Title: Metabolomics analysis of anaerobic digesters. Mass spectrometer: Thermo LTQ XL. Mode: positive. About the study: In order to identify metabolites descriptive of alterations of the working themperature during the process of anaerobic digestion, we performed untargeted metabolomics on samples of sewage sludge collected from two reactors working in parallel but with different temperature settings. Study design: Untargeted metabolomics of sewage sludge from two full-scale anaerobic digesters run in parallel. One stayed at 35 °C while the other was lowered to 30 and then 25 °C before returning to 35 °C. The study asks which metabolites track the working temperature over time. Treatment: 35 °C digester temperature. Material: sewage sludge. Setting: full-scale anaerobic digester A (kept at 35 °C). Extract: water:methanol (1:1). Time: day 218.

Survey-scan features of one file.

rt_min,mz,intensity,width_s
7.68,652.411,4.1e4,21
7.68,265.154,2.8e4,9
7.68,124.086,1.5e4,13
7.68,359.723,1.3e4,11
7.68,780.454,1.2e4,19
7.69,361.229,1.1e5,16
7.69,753.436,5.0e4,23
7.69,698.485,3.7e4,11
7.69,66.150,1.3e4,32
7.69,326.067,1.3e4,7
7.71,64.015,1.8e5,64
7.71,81.987,1.6e4,21
7.71,414.321,1.5e4,10
7.71,363.227,1.4e4,13
7.72,60.044,3.5e5,9
7.72,359.224,5.7e4,11
7.72,164.106,4.9e4,22
7.72,250.180,1.3e4,6
7.74,359.243,6.4e4,10
7.74,359.222,4.1e4,18
7.74,286.107,2.8e4,17
7.74,359.742,1.8e4,19
7.74,502.287,1.3e4,10
7.75,359.245,2.8e4,17
7.75,104.992,1.7e4,8
7.75,318.181,1.4e4,20
7.75,232.190,1.0e4,4
7.77,359.247,1.9e4,8
7.77,739.571,9.9e3,10
7.78,192.141,4.8e4,22
7.78,401.764,1.1e4,5
7.80,124.087,1.5e4,11
7.80,197.164,1.3e4,11
7.81,696.438,2.5e4,13
7.81,501.785,2.0e4,14
7.81,164.098,1.1e4,9
7.81,260.222,9.7e3,21
7.81,382.028,8.1e3,19
7.83,331.172,1.9e4,14
7.83,164.079,1.6e4,30
7.83,199.180,1.3e4,56
7.83,288.253,1.3e4,17
7.84,165.109,2.6e5,9
7.84,155.154,4.1e4,13
7.84,380.254,2.0e4,6
7.84,717.368,9.7e3,12
7.86,146.094,2.4e4,12
7.86,288.117,2.1e4,28
7.86,475.325,8.3e3,10
7.87,64.015,2.6e5,9
7.87,246.206,1.9e5,22
7.87,164.107,6.9e4,14
7.87,367.230,1.4e4,7
7.87,309.098,1.3e4,40
7.87,171.068,1.0e4,9
7.89,161.107,8.0e4,4
7.89,122.096,3.2e4,7
7.89,325.073,1.7e4,10
7.89,286.129,1.2e4,13
7.90,144.080,4.1e4,6
7.90,164.140,1.6e4,14
7.90,668.407,1.2e4,9
7.90,358.368,8.8e3,11
7.90,111.091,8.7e3,7
7.90,98.975,8.1e3,8
7.92,225.134,1.2e4,24
7.93,165.109,2.9e5,5
7.93,379.248,2.5e4,15
7.93,370.179,2.1e4,5
7.93,164.100,1.7e4,13
7.93,120.966,1.4e4,42
7.93,112.895,1.2e4,16
7.95,198.185,3.1e4,58
7.95,344.254,2.7e4,20
7.95,740.465,1.4e4,11
7.96,326.068,1.3e4,6
7.96,164.099,1.3e4,17
7.96,419.276,9.1e3,11
7.96,164.123,8.1e3,7
7.98,81.988,1.3e4,7
7.99,164.106,6.6e4,9
7.99,269.101,9.5e3,5
8.01,286.122,2.2e4,22
8.01,167.110,1.1e4,32
8.02,288.117,2.2e4,30
8.02,124.095,1.6e4,10
8.02,95.060,9.0e3,12
8.04,164.171,1.7e4,34
8.04,189.032,1.3e4,22
8.04,97.076,8.9e3,30
8.05,401.763,2.4e4,8
8.05,104.992,1.3e4,27
8.05,164.093,1.2e4,9
8.05,164.096,1.2e4,37
8.05,194.117,1.2e4,24
8.05,83.060,1.1e4,12
8.07,268.097,2.4e4,13
8.08,165.109,3.4e5,10
8.08,166.116,1.4e4,13
8.08,243.287,1.0e4,46
8.08,96.921,8.1e3,18
8.10,401.261,3.7e4,9
8.10,295.165,2.6e4,19
8.10,114.091,2.0e4,7
8.10,325.072,2.0e4,10
8.10,392.748,1.2e4,13
8.10,88.112,1.0e4,8
8.10,151.096,9.0e3,20
8.11,178.125,2.9e4,41
8.11,433.740,1.5e4,18
8.11,232.190,1.3e4,18
8.13,130.159,3.3e5,22
8.13,79.989,3.0e5,18
8.13,192.141,7.5e4,15
8.13,166.112,1.7e4,40
8.13,160.108,1.4e4,9
8.13,164.090,9.0e3,4
8.14,180.138,2.7e5,5
8.14,253.085,2.5e4,23
8.14,267.133,1.6e4,7
8.14,267.170,1.5e4,8
8.14,475.325,1.3e4,7
8.14,101.072,1.2e4,12
8.14,289.112,1.2e4,15
8.14,500.380,1.1e4,7
8.14,366.202,1.1e4,24
8.14,273.030,9.3e3,9
8.14,218.033,8.4e3,8
8.16,245.186,2.9e5,14
8.16,453.343,9.3e4,7
8.16,263.142,4.4e4,8
8.16,166.113,1.8e4,34
8.16,387.246,9.1e3,13
8.16,95.060,8.2e3,13
8.17,60.044,3.4e5,10
8.17,472.316,1.1e5,9
8.17,423.275,3.4e4,15
8.17,164.099,1.5e4,13
8.17,415.291,8.3e3,11
8.21,138.091,1.9e5,4
8.21,121.064,4.2e4,5
8.21,171.068,8.8e3,16
8.21,423.198,8.4e3,5
8.23,335.037,1.3e4,7
8.23,441.306,1.0e4,13
8.24,409.259,1.5e4,25
8.24,477.765,1.3e4,17
8.24,281.149,1.1e4,13
8.24,286.128,1.1e4,9
8.24,306.263,9.5e3,42
8.24,153.090,8.2e3,12
8.26,165.109,3.9e5,10
8.26,118.086,5.6e4,36
8.26,286.120,3.1e4,27
8.26,146.094,2.6e4,15
8.26,123.089,2.6e4,6
8.26,286.105,2.3e4,7
8.26,370.998,2.1e4,14
8.26,309.180,1.9e4,6
8.26,355.024,1.1e4,13
8.26,463.302,9.5e3,13
8.26,111.091,9.2e3,29
8.26,286.097,8.7e3,15
8.27,445.289,2.9e4,9
8.27,100.112,1.5e4,11
8.27,146.099,1.4e4,16
8.27,249.126,1.4e4,8
8.29,350.068,7.4e4,15
8.29,445.287,4.6e4,10
8.29,164.117,3.2e4,7
8.30,333.042,1.6e5,15
8.30,202.180,4.8e4,12
8.30,109.076,2.3e4,12
8.30,316.223,1.8e4,8
8.30,254.157,1.5e4,22
8.30,177.102,1.4e4,6
8.30,102.074,1.1e4,10
8.30,302.305,9.2e3,6
8.32,165.109,3.7e5,11
8.32,130.159,2.9e5,13
8.32,200.139,1.3e4,27
8.32,293.127,1.1e4,20
8.33,166.106,2.1e5,48
8.33,237.123,3.1e4,10
8.33,325.072,2.7e4,13
8.33,449.216,2.5e4,12
8.33,346.233,1.4e4,16
8.33,345.170,1.3e4,36
8.33,263.178,1.1e4,18
8.33,117.113,8.7e3,23
8.33,164.130,8.5e3,5
8.33,183.047,8.4e3,4
8.35,235.074,5.8e4,40
8.35,268.097,4.7e4,5
8.35,83.060,1.1e4,11
8.36,60.044,3.1e5,22
8.36,178.122,1.9e4,10
8.36,330.238,1.6e4,12
8.36,107.055,1.0e4,17
8.38,326.065,1.9e4,16
